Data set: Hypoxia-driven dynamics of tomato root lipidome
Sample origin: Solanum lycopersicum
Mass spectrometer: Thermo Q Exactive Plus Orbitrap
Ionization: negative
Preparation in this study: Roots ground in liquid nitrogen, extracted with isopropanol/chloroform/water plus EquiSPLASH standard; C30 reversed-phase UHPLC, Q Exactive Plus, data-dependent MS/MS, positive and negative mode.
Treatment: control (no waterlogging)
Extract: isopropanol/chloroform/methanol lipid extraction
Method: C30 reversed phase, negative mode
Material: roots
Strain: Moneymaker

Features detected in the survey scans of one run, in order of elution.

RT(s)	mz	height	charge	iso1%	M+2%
2302	235.931	2.7e5	-	-	-
2302	201.940	2.6e5	-	-	-
2302	198.941	2.4e5	-	-	-
2302	200.939	1.5e5	-	-	-
2302	583.136	1.1e5	-	-	-
2302	306.919	9.2e4	-	-	-
2302	303.914	6.7e4	-	-	-
2304	232.930	3.2e5	-	-	-
2304	264.934	3.2e5	-	-	-
2304	452.923	2.8e5	-	-	-
2304	114.988	2.1e5	-	-	-
2304	332.922	1.8e5	-	-	-
2304	520.910	1.8e5	-	-	-
2304	203.940	1.6e5	-	-	-
2304	127.036	1.6e5	-	-	-
2304	196.946	1.5e5	-	-	-
2304	157.011	8.0e4	-	-	-
2304	142.995	5.9e4	-	-	-
2305	195.991	2.7e5	-	-	-
2305	157.900	2.3e5	-	-	-
2305	328.904	1.7e5	-	-	-
2305	130.956	6.6e4	-	-	-
2305	164.947	5.8e4	-	-	-
2305	172.889	5.6e4	-	-	-
2307	144.065	4.4e5	-	-	-
2307	261.914	2.9e5	-	-	-
2307	260.916	2.8e5	-	-	-
2307	125.928	2.1e5	-	-	-
2307	280.898	1.4e5	-	-	-
2307	329.902	9.4e4	-	-	-
2307	262.912	8.7e4	-	-	-
2307	119.034	8.2e4	-	-	-
2307	226.962	6.9e4	-	-	-
2307	140.034	5.1e4	-	-	-
2309	156.894	4.7e5	-	-	-
2309	192.890	4.5e5	-	-	-
2309	186.887	3.8e5	-	-	-
2309	228.905	3.2e5	-	-	-
2309	161.893	2.8e5	-	-	-
2309	158.892	2.8e5	-	-	-
2309	164.894	2.5e5	-	-	-
2309	176.912	1.7e5	-	-	-
2309	146.897	1.5e5	-	-	-
2309	160.990	1.5e5	-	-	-
2309	116.931	1.1e5	-	-	-
2309	144.916	9.5e4	-	-	-
2309	143.898	9.2e4	-	-	-
2309	176.887	7.9e4	-	-	-
2309	159.884	7.8e4	-	-	-
2309	178.887	7.7e4	-	-	-
2309	140.899	7.6e4	-	-	-
2309	159.982	7.4e4	-	-	-
2309	215.092	6.5e4	-	-	-
2309	148.899	6.1e4	-	-	-
2309	142.897	5.7e4	-	-	-
2309	175.888	5.1e4	-	-	-
2310	160.892	4.4e5	-	-	-
2310	130.928	4.0e5	-	-	-
2310	159.893	3.9e5	-	-	-
2310	189.888	3.4e5	-	-	-
2310	312.836	2.3e5	-	-	-
2310	115.915	1.7e5	-	-	-
2310	116.968	1.3e5	-	-	-
2310	161.885	1.2e5	-	-	-
2310	115.940	1.1e5	-	-	-
2310	328.810	8.1e4	-	-	-
2310	196.878	7.2e4	-	-	-
2310	102.936	5.3e4	-	-	-
2310	145.898	5.0e4	-	-	-
2312	334.855	4.8e5	-	-	-
2312	274.896	4.8e5	-	-	-
2312	333.856	4.4e5	-	-	-
2312	330.857	4.3e5	1	7	56
2312	335.856	3.4e5	-	-	-
2312	242.906	2.6e5	-	-	-
2312	236.083	2.5e5	1	20	-
2312	235.085	2.1e5	-	-	-
2312	246.824	1.7e5	-	-	-
2312	116.931	1.4e5	-	-	-
2312	243.824	1.3e5	-	-	-
2312	144.928	1.3e5	-	-	-
2312	244.823	1.1e5	-	-	-
2312	275.896	9.0e4	-	-	-
2312	237.080	8.9e4	-	-	-
2312	240.825	8.8e4	-	-	-
2312	295.006	8.0e4	-	-	-
2312	212.849	7.4e4	-	-	-
2312	245.824	5.5e4	-	-	-
2313	115.878	1.9e5	-	-	-
2313	193.038	1.4e5	-	-	-
2313	116.886	1.3e5	-	-	-
2313	116.923	1.1e5	-	-	-
2313	194.883	8.1e4	-	-	-
2313	158.967	8.0e4	-	-	-
2313	144.897	7.1e4	-	-	-
2313	132.872	6.4e4	-	-	-
2313	158.909	6.3e4	-	-	-
2313	144.959	6.1e4	-	-	-
2313	147.065	5.9e4	-	-	-
2313	191.883	5.2e4	-	-	-
2315	148.938	2.0e5	-	-	-
2315	112.998	9.5e4	-	-	-
2315	390.870	9.0e4	-	-	-
2315	229.937	7.7e4	-	-	-
2315	193.027	7.5e4	-	-	-
2315	222.030	6.8e4	-	-	-
2315	206.883	6.0e4	-	-	-
2315	209.849	5.9e4	-	-	-
2315	229.854	5.2e4	-	-	-
2317	161.917	9.0e4	-	-	-
2317	144.927	8.2e4	-	-	-
2317	195.033	6.7e4	-	-	-
2317	100.965	5.4e4	-	-	-
2318	134.921	2.9e5	-	-	-
2318	115.959	1.9e5	-	-	-
2318	314.861	7.0e4	-	-	-
2318	196.885	6.5e4	-	-	-
2318	132.971	5.6e4	-	-	-
2318	152.985	5.1e4	-	-	-
2320	362.875	1.8e5	-	-	-
2320	198.885	5.9e4	-	-	-
2321	115.915	2.2e5	-	-	-
2321	199.882	8.5e4	-	-	-
2321	112.946	5.5e4	-	-	-
2321	158.911	5.3e4	-	-	-
2323	144.978	1.1e5	-	-	-
2325	115.916	2.1e5	-	-	-
2328	116.924	1.5e5	-	-	-
2328	469.781	5.2e4	-	-	-
2329	116.932	1.0e5	-	-	-
2329	351.907	6.6e4	-	-	-
2331	218.852	1.5e5	-	-	-
2331	144.865	1.2e5	-	-	-
2331	158.968	6.9e4	-	-	-
2333	102.930	2.3e5	-	-	-
2333	228.853	2.2e5	-	-	-
2333	116.931	9.5e4	-	-	-
2333	260.905	5.9e4	-	-	-
2334	214.859	2.8e5	-	-	-
2334	315.771	1.0e5	-	-	-
2334	260.844	6.3e4	-	-	-
2336	193.930	1.3e5	-	-	-
2336	319.777	6.8e4	-	-	-
2336	243.906	5.3e4	-	-	-
2339	115.926	5.2e4	-	-	-
2341	117.924	2.4e5	-	-	-
2342	418.876	1.4e5	1	34	-
2342	358.826	1.3e5	-	-	-
2342	257.856	6.7e4	-	-	-
2344	202.857	1.5e5	-	-	-
2344	178.948	7.2e4	-	-	-
2344	159.039	6.1e4	-	-	-
2347	144.916	1.4e5	-	-	-
2347	201.849	8.0e4	-	-	-
2347	469.781	7.4e4	-	-	-
2347	158.967	6.8e4	-	-	-
2347	132.972	5.8e4	-	-	-
2348	116.969	1.0e5	-	-	-
2348	193.931	9.8e4	-	-	-
2350	150.888	9.8e4	-	-	-
2350	144.867	8.0e4	-	-	-
2352	130.928	4.5e5	-	-	-
2355	175.959	8.8e4	-	-	-
2356	300.784	1.0e5	-	-	-
2358	144.917	1.4e5	-	-	-
2358	112.980	5.8e4	-	-	-
2360	116.886	9.8e4	-	-	-
2361	118.931	1.4e5	-	-	-
2361	115.940	7.8e4	-	-	-
2361	403.824	5.6e4	-	-	-
2364	100.925	4.7e5	-	-	-
2364	112.980	6.0e4	-	-	-
2366	158.967	6.6e4	-	-	-
2371	115.879	1.8e5	-	-	-
2372	158.910	5.2e4	-	-	-
2374	115.959	1.6e5	-	-	-
2374	236.817	6.3e4	-	-	-
2376	144.978	1.1e5	-	-	-
2376	189.007	9.9e4	-	-	-
2376	371.886	7.9e4	-	-	-
2377	144.917	1.2e5	-	-	-
2379	115.915	1.9e5	-	-	-
2382	112.980	5.3e4	-	-	-
2385	189.931	5.8e4	-	-	-
2388	363.944	7.4e4	-	-	-
2390	117.018	4.6e5	-	-	-
2390	234.820	2.1e5	-	-	-
2390	144.916	1.3e5	-	-	-
2390	112.998	1.3e5	-	-	-
2390	111.007	9.1e4	-	-	-
2390	112.988	8.2e4	-	-	-
2390	134.896	5.3e4	-	-	-
2391	130.928	4.3e5	-	-	-
2393	144.917	1.2e5	-	-	-
2393	144.865	1.1e5	-	-	-
2393	321.814	5.2e4	-	-	-
2395	100.924	4.4e5	-	-	-
2395	115.879	1.6e5	-	-	-
2395	144.867	9.2e4	-	-	-
2396	158.981	5.6e4	-	-	-
